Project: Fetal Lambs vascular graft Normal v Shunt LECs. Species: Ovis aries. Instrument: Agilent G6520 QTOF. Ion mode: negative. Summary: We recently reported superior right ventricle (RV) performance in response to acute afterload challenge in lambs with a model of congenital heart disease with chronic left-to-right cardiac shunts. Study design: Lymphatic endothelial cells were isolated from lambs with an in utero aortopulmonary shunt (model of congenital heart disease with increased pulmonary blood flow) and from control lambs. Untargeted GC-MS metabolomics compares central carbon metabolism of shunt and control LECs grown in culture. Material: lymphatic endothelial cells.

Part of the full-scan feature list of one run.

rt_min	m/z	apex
29.73	194.892	1.9e3
29.91	292.891	2.0e3
30.04	336.898	2.4e3
30.08	193.022	2.0e3
30.16	605.997	2.0e3
30.31	171.138	2.9e3
30.39	311.171	2.7e3
30.44	282.251	2.4e3
30.51	249.012	7.4e3
30.59	249.015	7.4e3
30.61	235.016	3.0e3
30.76	244.966	4.0e3
30.83	249.012	7.8e3
30.98	227.201	2.3e3
31.08	194.889	1.8e3
31.11	235.014	3.1e3
31.19	192.993	2.1e3
31.21	233.044	1.9e3
31.23	410.856	1.8e3
31.36	235.017	3.0e3
31.59	302.988	2.4e3
31.61	249.011	7.4e3
31.71	192.993	2.0e3
31.84	194.888	2.0e3
31.86	199.170	1.9e3
31.88	304.987	1.9e3
32.01	1031.979	2.3e3
32.04	249.015	7.2e3
32.18	396.860	2.0e3
32.19	249.011	7.3e3
32.28	192.993	2.0e3
32.29	235.016	3.2e3
32.33	249.011	7.6e3
32.49	311.169	2.3e3
32.64	249.016	6.9e3
32.64	193.031	1.9e3
32.71	235.002	3.6e3
32.73	249.011	7.1e3
32.88	193.033	2.0e3
32.89	235.015	3.1e3
